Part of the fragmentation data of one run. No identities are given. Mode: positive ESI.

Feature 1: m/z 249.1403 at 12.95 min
[147.080]=25,
[129.070]=5,
[121.101]=7,
[119.085]=7,
[96.016]=5,
[95.013]=100,
[93.069]=4,
[91.054]=3,
[83.049]=35,
[81.069]=4,
[79.054]=4

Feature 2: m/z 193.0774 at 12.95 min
[147.082]=47,
[132.054]=19,
[129.070]=43,
[128.058]=16,
[119.085]=69,
[117.070]=25,
[107.047]=15,
[95.013]=70,
[93.071]=15,
[91.054]=100,
[81.068]=21,
[81.032]=41,
[79.053]=56,
[77.036]=15

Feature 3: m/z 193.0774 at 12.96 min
[147.081]=63,
[132.055]=22,
[129.070]=37,
[119.086]=100,
[117.070]=25,
[107.049]=22,
[105.074]=13,
[95.012]=76,
[93.066]=11,
[91.054]=84,
[81.069]=24,
[81.032]=27,
[79.053]=46,
[77.038]=17

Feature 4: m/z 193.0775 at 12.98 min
[147.080]=71,
[132.056]=16,
[129.068]=57,
[119.084]=100,
[117.067]=30,
[107.049]=20,
[105.069]=14,
[95.012]=76,
[93.071]=12,
[91.054]=93,
[81.069]=20,
[81.034]=34,
[79.054]=47,
[77.039]=17

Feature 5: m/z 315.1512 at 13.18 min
[215.105]=13,
[214.093]=8,
[213.086]=23,
[197.099]=6,
[173.060]=5,
[169.100]=14,
[162.029]=15,
[161.022]=100,
[123.040]=5,
[121.102]=8,
[121.058]=4,
[83.049]=21

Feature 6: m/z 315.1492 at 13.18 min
[231.100]=5,
[223.073]=6,
[214.086]=5,
[213.089]=35,
[170.105]=6,
[169.104]=19,
[162.027]=10,
[161.024]=100,
[147.045]=6,
[121.102]=15,
[105.066]=6,
[91.054]=5,
[89.036]=6,
[83.049]=20

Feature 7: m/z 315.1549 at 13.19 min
[215.113]=5,
[214.091]=5,
[213.094]=10,
[195.117]=5,
[169.103]=15,
[162.027]=12,
[161.022]=100,
[155.084]=4,
[121.107]=8,
[83.049]=24

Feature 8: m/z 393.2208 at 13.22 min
[377.322]=13,
[377.264]=26,
[376.260]=100,
[297.166]=32,
[287.191]=9,
[255.154]=11,
[219.138]=22,
[201.130]=30,
[191.140]=40,
[175.147]=9,
[133.103]=19,
[95.084]=11,
[95.049]=43,
[67.054]=14

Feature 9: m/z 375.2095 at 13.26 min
[315.195]=27,
[297.184]=12,
[201.129]=42,
[191.142]=23,
[177.126]=8,
[175.146]=11,
[173.129]=12,
[135.080]=12,
[133.100]=14,
[113.096]=11,
[95.085]=14,
[95.049]=100,
[83.048]=57,
[67.054]=15

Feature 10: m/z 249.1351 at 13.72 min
[148.082]=4,
[147.081]=25,
[129.068]=6,
[121.102]=4,
[119.086]=6,
[96.017]=7,
[95.013]=100,
[91.054]=5,
[83.048]=35,
[81.071]=4,
[79.056]=3

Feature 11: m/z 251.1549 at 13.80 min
[148.088]=4,
[147.084]=14,
[121.100]=4,
[119.084]=6,
[96.016]=11,
[95.012]=100,
[93.072]=3,
[83.049]=24,
[81.073]=4

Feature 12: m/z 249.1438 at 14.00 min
[147.079]=10,
[95.013]=100,
[85.064]=5,
[83.048]=14,
[81.069]=5

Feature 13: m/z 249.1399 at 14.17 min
[147.079]=18,
[129.070]=4,
[121.103]=3,
[119.088]=6,
[105.067]=3,
[96.019]=3,
[95.013]=100,
[93.068]=5,
[91.054]=4,
[83.049]=29,
[81.070]=5

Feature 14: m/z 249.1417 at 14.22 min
[147.080]=17,
[121.100]=9,
[119.084]=6,
[95.012]=100,
[93.068]=4,
[91.055]=3,
[83.049]=26,
[81.070]=3,
[79.053]=5

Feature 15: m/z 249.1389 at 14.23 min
[147.078]=22,
[129.071]=5,
[121.101]=5,
[119.084]=5,
[96.016]=5,
[95.013]=100,
[93.069]=4,
[91.055]=3,
[83.048]=28,
[81.068]=4,
[79.053]=4

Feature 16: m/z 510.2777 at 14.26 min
[474.252]=7,
[436.213]=10,
[410.228]=13,
[393.222]=7,
[392.215]=18,
[246.148]=12,
[190.086]=10,
[181.117]=13,
[164.111]=8,
[163.117]=8,
[162.090]=9,
[125.056]=11,
[84.050]=13,
[83.049]=100

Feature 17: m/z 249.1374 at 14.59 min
[147.083]=15,
[129.069]=4,
[121.102]=8,
[119.086]=7,
[109.072]=3,
[97.064]=4,
[96.018]=5,
[95.054]=3,
[95.013]=100,
[93.070]=4,
[91.058]=4,
[83.048]=38,
[81.071]=4,
[79.054]=5

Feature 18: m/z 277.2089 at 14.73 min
[135.119]=24,
[133.103]=18,
[121.099]=30,
[109.100]=14,
[107.086]=46,
[105.070]=19,
[95.087]=17,
[93.069]=100,
[91.055]=22,
[81.069]=15,
[79.054]=68,
[77.038]=10,
[69.067]=11,
[67.053]=11

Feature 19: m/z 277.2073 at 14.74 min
[149.132]=12,
[135.117]=22,
[121.101]=40,
[119.086]=12,
[109.102]=9,
[107.085]=35,
[95.085]=24,
[93.069]=100,
[91.054]=32,
[81.069]=36,
[79.053]=55,
[77.039]=9,
[69.070]=12,
[67.053]=21

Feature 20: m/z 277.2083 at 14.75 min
[135.115]=31,
[133.100]=11,
[121.100]=38,
[119.083]=15,
[107.085]=53,
[105.071]=12,
[95.084]=21,
[94.077]=7,
[93.069]=100,
[91.053]=29,
[81.069]=20,
[79.053]=55,
[69.068]=6,
[67.054]=24

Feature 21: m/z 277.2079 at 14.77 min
[149.134]=9,
[135.117]=28,
[133.100]=11,
[121.102]=25,
[107.084]=39,
[105.069]=9,
[95.085]=21,
[94.072]=14,
[93.070]=100,
[91.054]=20,
[81.069]=30,
[79.054]=56,
[77.038]=11,
[69.070]=11

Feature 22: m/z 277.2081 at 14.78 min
[135.117]=23,
[133.100]=7,
[121.101]=38,
[119.087]=11,
[107.085]=28,
[95.086]=16,
[94.071]=8,
[93.070]=100,
[91.053]=19,
[81.069]=19,
[79.054]=51,
[77.035]=15,
[69.070]=8,
[67.053]=29

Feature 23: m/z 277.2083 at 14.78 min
[149.130]=10,
[135.116]=38,
[121.102]=32,
[107.086]=47,
[105.068]=12,
[95.085]=25,
[94.072]=20,
[93.070]=100,
[91.052]=40,
[81.070]=23,
[80.057]=15,
[79.054]=91,
[77.037]=11,
[67.053]=25

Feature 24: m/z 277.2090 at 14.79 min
[135.118]=28,
[121.099]=36,
[109.101]=16,
[107.087]=31,
[97.098]=8,
[95.084]=19,
[93.070]=100,
[91.054]=25,
[83.083]=7,
[81.069]=18,
[80.056]=8,
[79.054]=55,
[69.068]=16,
[67.055]=13

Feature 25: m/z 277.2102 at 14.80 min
[135.116]=23,
[133.098]=11,
[121.101]=44,
[119.084]=9,
[109.100]=16,
[107.085]=37,
[105.071]=10,
[95.085]=23,
[93.069]=100,
[91.054]=33,
[81.069]=16,
[79.053]=64,
[77.037]=18,
[67.054]=23

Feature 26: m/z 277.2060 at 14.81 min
[135.117]=24,
[133.101]=11,
[121.100]=38,
[119.085]=12,
[109.102]=11,
[108.087]=11,
[107.087]=31,
[105.067]=22,
[93.070]=100,
[91.053]=22,
[81.070]=22,
[79.053]=86,
[77.040]=15,
[67.053]=12

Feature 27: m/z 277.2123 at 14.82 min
[149.133]=15,
[135.115]=34,
[121.100]=27,
[119.084]=11,
[107.086]=30,
[105.069]=16,
[95.084]=30,
[93.070]=100,
[91.056]=19,
[81.069]=18,
[79.054]=72,
[77.038]=13,
[69.068]=14,
[67.053]=16

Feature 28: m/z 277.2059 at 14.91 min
[149.130]=10,
[135.114]=35,
[121.101]=26,
[119.084]=12,
[109.100]=17,
[107.087]=34,
[95.085]=17,
[93.070]=100,
[91.053]=27,
[81.070]=19,
[79.054]=100,
[77.038]=24,
[69.068]=10,
[67.053]=31

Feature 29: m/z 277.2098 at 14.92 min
[149.128]=10,
[135.117]=32,
[121.102]=29,
[109.103]=13,
[107.085]=39,
[95.086]=17,
[94.074]=10,
[93.069]=100,
[91.054]=34,
[81.070]=32,
[79.054]=94,
[77.038]=19,
[69.068]=25,
[67.055]=24

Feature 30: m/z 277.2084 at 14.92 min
[135.119]=27,
[121.100]=29,
[119.084]=13,
[109.102]=20,
[107.085]=46,
[105.069]=20,
[95.087]=22,
[93.069]=89,
[91.056]=23,
[81.068]=34,
[79.054]=100,
[77.038]=26,
[69.070]=18,
[67.053]=34

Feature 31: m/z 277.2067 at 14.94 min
[135.115]=35,
[133.103]=11,
[121.100]=34,
[109.100]=16,
[107.085]=47,
[105.068]=13,
[95.085]=16,
[93.071]=100,
[91.054]=42,
[81.070]=23,
[79.054]=85,
[77.039]=16,
[69.070]=11,
[67.053]=23

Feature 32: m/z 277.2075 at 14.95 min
[135.116]=27,
[133.100]=12,
[121.102]=33,
[119.091]=10,
[109.101]=14,
[107.086]=43,
[105.069]=11,
[95.085]=16,
[93.070]=100,
[91.053]=27,
[81.067]=25,
[79.053]=73,
[77.038]=10,
[67.053]=25

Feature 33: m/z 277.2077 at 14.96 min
[135.116]=18,
[135.084]=8,
[121.104]=20,
[109.101]=15,
[107.085]=49,
[105.070]=10,
[95.084]=20,
[94.072]=12,
[93.069]=100,
[91.058]=19,
[81.074]=23,
[79.054]=68,
[77.038]=16,
[67.053]=21

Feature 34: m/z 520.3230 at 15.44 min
[184.072]=100,
[143.076]=6,
[125.064]=5,
[105.109]=11,
[104.107]=59,
[86.092]=7,
[83.046]=9

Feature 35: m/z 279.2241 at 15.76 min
[149.097]=5,
[147.120]=6,
[123.121]=7,
[121.099]=11,
[109.099]=27,
[107.088]=10,
[95.084]=56,
[93.070]=8,
[82.072]=14,
[81.113]=6,
[81.070]=84,
[79.054]=13,
[69.072]=6,
[67.053]=100

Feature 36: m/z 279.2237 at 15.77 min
[135.117]=15,
[123.115]=15,
[121.101]=8,
[109.102]=25,
[107.083]=12,
[105.070]=8,
[95.086]=94,
[93.070]=9,
[91.053]=8,
[81.069]=100,
[79.055]=12,
[69.070]=7,
[68.056]=10,
[67.054]=84

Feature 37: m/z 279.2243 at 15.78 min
[149.127]=7,
[137.134]=7,
[135.117]=8,
[131.085]=8,
[123.113]=7,
[109.101]=16,
[107.088]=13,
[95.086]=77,
[93.068]=12,
[83.085]=8,
[81.070]=96,
[79.054]=13,
[67.054]=100,
[65.037]=8

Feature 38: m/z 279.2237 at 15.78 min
[135.120]=7,
[123.115]=10,
[121.102]=9,
[109.101]=27,
[96.088]=7,
[95.086]=76,
[93.070]=13,
[83.083]=6,
[81.069]=100,
[79.054]=7,
[69.068]=10,
[68.056]=6,
[67.054]=73,
[65.037]=10

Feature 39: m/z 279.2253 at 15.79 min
[149.134]=7,
[137.131]=9,
[135.116]=8,
[123.117]=13,
[121.100]=11,
[109.101]=24,
[96.088]=10,
[95.086]=80,
[93.070]=12,
[82.071]=7,
[81.069]=100,
[79.054]=16,
[69.068]=11,
[67.054]=76

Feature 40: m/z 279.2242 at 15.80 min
[173.133]=9,
[149.128]=10,
[137.136]=6,
[123.118]=5,
[121.099]=7,
[109.101]=25,
[95.084]=91,
[93.068]=13,
[91.053]=6,
[82.072]=7,
[81.069]=100,
[79.052]=18,
[68.056]=6,
[67.053]=77

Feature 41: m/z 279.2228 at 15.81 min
[137.132]=7,
[131.086]=5,
[123.118]=6,
[119.095]=5,
[109.100]=27,
[107.083]=6,
[96.086]=5,
[95.085]=77,
[93.069]=19,
[82.072]=6,
[81.069]=100,
[79.053]=14,
[69.068]=5,
[67.054]=80

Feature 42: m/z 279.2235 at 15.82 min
[159.110]=6,
[137.132]=6,
[121.101]=9,
[109.100]=28,
[107.087]=14,
[96.091]=7,
[95.085]=80,
[93.071]=13,
[82.073]=6,
[81.069]=100,
[79.053]=8,
[69.069]=8,
[68.057]=8,
[67.053]=86

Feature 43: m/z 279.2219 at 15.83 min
[137.132]=7,
[131.085]=10,
[123.118]=8,
[121.103]=8,
[109.100]=18,
[96.090]=11,
[95.085]=87,
[93.069]=13,
[83.084]=15,
[82.073]=12,
[81.069]=100,
[79.054]=13,
[69.070]=7,
[67.054]=95

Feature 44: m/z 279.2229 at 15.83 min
[159.118]=4,
[149.128]=6,
[137.136]=5,
[135.114]=7,
[123.119]=6,
[109.101]=22,
[107.085]=11,
[95.085]=55,
[93.069]=13,
[82.072]=5,
[81.069]=100,
[79.055]=6,
[69.070]=7,
[67.053]=58

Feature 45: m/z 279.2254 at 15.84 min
[137.130]=4,
[135.117]=7,
[123.117]=7,
[121.099]=6,
[109.100]=19,
[107.083]=9,
[96.089]=5,
[95.085]=74,
[93.069]=13,
[82.077]=4,
[81.069]=100,
[79.052]=10,
[68.061]=4,
[67.054]=62

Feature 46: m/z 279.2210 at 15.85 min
[137.130]=7,
[135.117]=7,
[131.086]=8,
[123.118]=7,
[121.101]=7,
[109.099]=32,
[96.088]=6,
[95.086]=77,
[93.070]=15,
[83.084]=8,
[82.071]=6,
[81.069]=100,
[79.054]=11,
[67.053]=78

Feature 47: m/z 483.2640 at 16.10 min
[429.279]=10,
[373.191]=10,
[329.130]=10,
[311.167]=14,
[311.122]=41,
[307.131]=34,
[293.119]=10,
[283.141]=12,
[255.063]=34,
[229.094]=10,
[137.132]=28,
[121.098]=22,
[84.050]=11,
[83.048]=100

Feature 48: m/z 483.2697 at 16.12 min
[373.170]=13,
[363.191]=11,
[345.180]=14,
[329.140]=15,
[311.132]=19,
[309.138]=10,
[307.137]=19,
[293.113]=17,
[265.134]=11,
[255.064]=76,
[227.066]=21,
[137.131]=32,
[121.101]=12,
[83.048]=100

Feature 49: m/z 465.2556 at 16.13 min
[373.175]=11,
[345.178]=16,
[311.121]=23,
[308.145]=13,
[307.140]=18,
[293.120]=17,
[273.081]=12,
[265.124]=15,
[255.063]=48,
[227.076]=25,
[175.002]=16,
[137.132]=27,
[83.049]=100,
[81.069]=21

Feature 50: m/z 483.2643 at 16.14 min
[363.197]=10,
[329.143]=13,
[311.126]=21,
[308.136]=9,
[307.133]=32,
[293.114]=17,
[273.073]=14,
[256.068]=11,
[255.070]=34,
[227.068]=29,
[175.006]=12,
[137.133]=22,
[121.099]=15,
[83.049]=100

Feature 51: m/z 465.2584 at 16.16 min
[363.188]=11,
[330.138]=9,
[325.154]=9,
[311.129]=10,
[307.137]=21,
[293.116]=20,
[256.063]=9,
[255.065]=37,
[229.081]=8,
[227.083]=11,
[175.006]=9,
[137.130]=27,
[121.100]=9,
[83.049]=100

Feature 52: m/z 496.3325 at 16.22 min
[496.338]=47,
[478.324]=10,
[313.274]=8,
[264.159]=5,
[185.077]=6,
[184.073]=100,
[181.119]=4,
[105.106]=5,
[104.108]=76,
[86.094]=9,
[83.052]=7

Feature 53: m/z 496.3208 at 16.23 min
[478.329]=9,
[258.114]=5,
[185.076]=6,
[184.072]=100,
[139.075]=4,
[136.123]=4,
[135.115]=8,
[125.057]=17,
[105.108]=5,
[104.106]=68,
[86.100]=5,
[83.050]=6,
[81.071]=6,
[72.090]=4

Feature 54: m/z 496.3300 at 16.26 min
[478.334]=6,
[314.285]=5,
[307.095]=8,
[241.086]=6,
[185.074]=8,
[184.075]=100,
[181.121]=5,
[135.121]=5,
[125.054]=5,
[107.079]=5,
[105.111]=5,
[104.107]=71,
[86.096]=10,
[83.048]=18

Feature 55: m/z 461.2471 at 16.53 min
[310.178]=5,
[263.120]=5,
[245.111]=5,
[207.073]=7,
[181.120]=17,
[163.076]=7,
[161.074]=5,
[135.118]=8,
[125.059]=20,
[115.080]=5,
[107.089]=5,
[85.071]=5,
[84.049]=7,
[83.049]=100

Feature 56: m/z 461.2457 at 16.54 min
[310.143]=4,
[263.124]=6,
[245.117]=4,
[235.134]=5,
[217.124]=5,
[207.066]=8,
[199.129]=4,
[181.121]=13,
[163.114]=4,
[163.075]=14,
[135.118]=5,
[125.059]=16,
[84.054]=6,
[83.048]=100

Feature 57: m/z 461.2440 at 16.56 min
[310.144]=6,
[263.126]=4,
[199.139]=4,
[189.053]=4,
[181.126]=12,
[179.070]=4,
[163.109]=7,
[163.072]=10,
[161.070]=3,
[135.117]=12,
[125.061]=23,
[84.051]=5,
[83.049]=100,
[81.068]=4

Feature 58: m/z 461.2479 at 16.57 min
[245.122]=6,
[207.063]=6,
[189.054]=4,
[181.126]=11,
[179.070]=5,
[163.113]=4,
[163.071]=7,
[161.064]=4,
[135.117]=9,
[125.059]=22,
[84.054]=6,
[83.049]=100,
[81.068]=3

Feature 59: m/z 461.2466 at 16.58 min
[245.118]=7,
[235.136]=5,
[207.061]=10,
[189.124]=6,
[189.050]=5,
[181.124]=17,
[179.071]=16,
[173.128]=4,
[163.076]=8,
[161.057]=7,
[135.114]=7,
[125.058]=19,
[83.049]=100,
[81.069]=7

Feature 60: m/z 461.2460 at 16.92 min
[263.122]=9,
[199.136]=8,
[190.129]=8,
[181.124]=17,
[179.066]=9,
[164.082]=7,
[163.073]=32,
[161.059]=8,
[135.118]=13,
[126.062]=11,
[125.060]=47,
[85.063]=8,
[84.052]=7,
[83.049]=100

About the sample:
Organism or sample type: Eremophila latrobei
Acquired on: micrOTOF-Q II
Study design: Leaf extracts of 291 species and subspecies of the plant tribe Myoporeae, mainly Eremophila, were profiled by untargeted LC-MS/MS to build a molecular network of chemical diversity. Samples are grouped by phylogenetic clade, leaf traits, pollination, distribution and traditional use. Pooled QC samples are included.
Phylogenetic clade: h10
Material: leaf extract
Setting: eremean
Project: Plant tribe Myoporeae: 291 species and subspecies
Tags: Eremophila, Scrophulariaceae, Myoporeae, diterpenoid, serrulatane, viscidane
